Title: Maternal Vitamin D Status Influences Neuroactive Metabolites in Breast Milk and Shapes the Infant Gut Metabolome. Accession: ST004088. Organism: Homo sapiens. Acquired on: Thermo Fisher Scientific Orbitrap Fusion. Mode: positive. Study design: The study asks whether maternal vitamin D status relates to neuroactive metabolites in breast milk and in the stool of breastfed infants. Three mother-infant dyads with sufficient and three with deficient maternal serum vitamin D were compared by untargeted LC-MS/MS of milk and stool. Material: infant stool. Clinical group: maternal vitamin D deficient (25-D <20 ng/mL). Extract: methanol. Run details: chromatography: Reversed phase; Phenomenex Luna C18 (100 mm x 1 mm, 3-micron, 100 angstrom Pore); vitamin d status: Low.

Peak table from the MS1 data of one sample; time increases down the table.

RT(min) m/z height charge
26.95 147.0652 5.1e4 -
26.95 245.2264 3.3e4 1
26.96 263.2369 1.4e5 1
26.96 547.4388 2.8e4 -
26.99 367.1891 2.7e4 -
27.00 139.9879 1.7e5 -
27.00 425.3372 5.2e4 -
27.00 355.2820 3.5e4 1
27.00 400.3209 3.2e4 -
27.00 399.3080 3.0e4 1
27.00 416.3733 3.0e4 -
27.01 129.0546 6.2e4 -
27.02 162.0761 7.6e4 -
27.03 112.0182 8.2e4 -
27.03 446.3263 2.8e4 -
27.03 184.9856 3.3e4 -
27.06 136.0216 1.5e5 -
27.10 139.9879 1.8e5 -
27.10 384.3107 7.9e4 1
27.17 550.6281 6.7e4 1
27.17 328.2846 3.6e4 -
27.17 314.3053 3.1e4 1
27.19 129.0546 5.6e4 -
27.21 136.0216 1.5e5 -
27.21 112.0180 9.0e4 -
27.22 139.9879 1.7e5 -
27.22 510.3703 8.8e4 1
27.22 142.0264 3.9e4 -
27.25 256.2635 9.9e4 -
27.25 147.0652 4.0e4 -
27.29 311.2944 1.1e5 -
27.30 146.9803 8.6e4 -
27.32 146.9803 8.7e4 -
27.33 112.0180 9.1e4 -
27.33 282.1363 3.8e4 2
27.35 563.2646 4.7e4 1
27.36 141.9833 6.8e4 -
27.36 129.0546 5.4e4 -
27.36 121.9662 3.1e4 -
27.37 146.9803 9.4e4 -
27.38 340.2846 9.8e4 1
27.39 147.0652 4.5e4 -
27.40 139.9879 1.7e5 -
27.40 195.0877 2.7e4 -
27.43 139.9880 1.5e5 -
27.45 217.1047 6.8e4 -
27.46 112.0180 9.9e4 -
27.46 146.9803 9.3e4 -
27.50 112.0180 8.4e4 -
27.50 314.3053 5.9e4 -
27.56 371.3261 3.1e4 -
27.57 136.0216 1.7e5 -
27.58 147.0652 3.5e4 1
27.58 112.0180 8.9e4 -
27.60 146.9803 9.2e4 -
27.62 281.2475 5.9e4 1
27.64 540.5347 1.7e5 1
27.64 146.9803 1.0e5 -
27.64 149.9308 5.8e4 -
27.64 173.0784 3.1e4 -
27.64 207.1241 3.0e4 -
27.65 147.0652 3.3e4 -
27.71 147.9311 6.1e4 -
27.72 361.1673 4.6e4 1
27.75 162.0761 9.7e4 -
27.77 146.9803 9.1e4 -
27.80 283.2825 4.7e4 -
27.82 343.2843 2.8e4 1
27.85 112.0180 7.0e4 -
27.85 147.0652 3.3e4 -
27.86 354.3003 4.7e4 -
27.86 129.0547 4.2e4 -
27.86 265.2526 2.8e4 1
27.87 112.0180 6.4e4 -
27.88 141.9833 5.6e4 -
27.88 235.1323 3.7e4 2
27.89 146.9803 9.5e4 -
27.89 637.3044 8.1e4 1
27.89 261.1308 6.3e4 -
27.93 112.0180 7.2e4 -
27.93 147.9311 6.1e4 -
27.94 146.9803 8.8e4 -
27.98 190.9573 6.4e4 -
27.99 147.9311 6.5e4 -
28.00 547.4390 1.0e5 1
28.00 247.1666 8.7e4 1
28.00 535.4717 8.4e4 1
28.00 188.9577 7.2e4 -
28.00 309.2788 5.4e4 1
28.00 337.1672 5.1e4 1
28.00 475.3995 3.3e4 1
28.01 533.4540 1.5e5 1
28.01 338.3417 1.4e5 1
28.01 643.5866 1.1e5 1
28.01 566.5502 1.0e5 1
28.01 394.3315 7.6e4 1
28.01 443.3267 6.7e4 1
28.01 639.5553 4.4e4 1
28.01 529.4611 4.0e4 1
28.01 129.0546 3.4e4 -
28.01 538.5191 3.2e4 1
28.01 641.5710 3.1e4 1
28.01 281.2475 3.0e4 -
28.01 542.5140 2.7e4 1
28.02 146.9803 1.0e5 -
28.02 149.9308 6.5e4 -
28.02 416.3733 3.6e4 1
28.02 528.4983 3.0e4 1
28.02 190.9573 6.5e4 -
28.07 146.9803 9.0e4 -
28.08 139.9879 9.7e4 -
28.13 139.9879 1.1e5 -
28.13 121.9662 3.2e4 -
28.14 146.9803 9.5e4 -
28.14 129.0547 3.0e4 -
28.14 494.3602 2.8e4 1
28.15 112.0180 6.0e4 -
28.16 111.0203 1.7e5 -
28.20 149.9308 5.1e4 -
28.23 247.2420 6.2e4 1
28.23 457.3498 2.8e4 -
28.23 129.0546 2.8e4 -
28.27 146.9803 8.5e4 -
28.28 315.2893 1.5e5 1
28.28 490.3888 3.8e4 -
28.28 369.2995 3.2e4 1
28.28 413.3236 3.0e4 -
28.29 139.9879 9.5e4 -
28.34 139.9879 9.4e4 -
28.37 146.9803 8.6e4 -
28.39 111.0203 1.6e5 -
28.39 146.9803 9.6e4 -
28.39 112.0181 5.2e4 -
28.40 141.9833 4.6e4 -
28.40 547.4390 4.0e4 -
28.41 112.0180 5.0e4 -
28.44 139.9879 8.5e4 -
28.46 111.0203 1.6e5 -
28.49 139.9879 1.0e5 -
28.52 112.0180 6.7e4 -
28.57 281.2475 1.3e5 1
28.57 146.9803 9.7e4 1
28.57 263.2369 5.2e4 1
28.62 445.3675 3.8e4 -
28.62 427.3568 3.2e4 -
28.62 463.3781 2.8e4 1
28.65 583.5292 5.0e4 1
28.66 534.4577 3.0e4 -
28.66 111.0203 1.3e5 -
28.66 146.9803 1.0e5 -
28.66 547.4391 5.8e4 1
28.66 643.5868 5.8e4 1
28.66 566.5502 4.2e4 1
28.66 469.3424 2.9e4 -
28.67 139.9879 9.5e4 -
28.67 149.9308 5.0e4 -
28.77 111.0203 1.5e5 -
28.77 146.9803 1.1e5 -
28.83 111.0203 1.3e5 -
28.84 146.9803 1.1e5 -
28.85 139.9879 9.8e4 -
28.85 121.9662 3.4e4 -
28.87 401.3414 7.1e4 1
28.88 283.2632 6.2e4 1
28.94 111.0203 1.1e5 -
28.97 111.0203 1.3e5 -
28.97 112.0180 5.1e4 -
29.00 323.2945 6.0e4 1
29.06 111.0204 1.2e5 -
29.07 121.9662 2.8e4 -
29.09 404.3159 4.2e4 -
29.09 112.0180 4.9e4 -
29.11 144.9823 1.3e5 -
29.15 111.0203 1.5e5 -
29.15 112.0180 5.8e4 -
29.15 121.9662 2.9e4 -
29.18 111.0204 9.0e4 -
29.19 111.0203 9.8e4 -
29.20 311.2944 9.3e4 1
29.20 580.5658 4.9e4 1
29.31 144.9822 9.9e4 -
29.32 111.0203 1.3e5 -
29.34 547.4390 4.8e4 1
29.34 385.3465 1.6e5 1
29.34 281.2475 1.1e5 1
29.34 416.3734 8.7e4 -
29.34 338.3418 8.6e4 1
29.34 528.4985 8.2e4 1
29.34 643.5868 7.3e4 1
29.34 583.5292 7.1e4 1
29.34 520.5085 4.8e4 1
29.34 305.1571 3.9e4 -
29.34 263.2370 3.9e4 1
29.34 641.4779 3.6e4 1
29.34 615.4953 3.5e4 1
29.34 556.5296 3.5e4 1
29.34 549.4277 3.3e4 1
29.34 383.3156 3.2e4 1
29.34 560.5009 3.2e4 1
29.34 605.5111 2.9e4 1
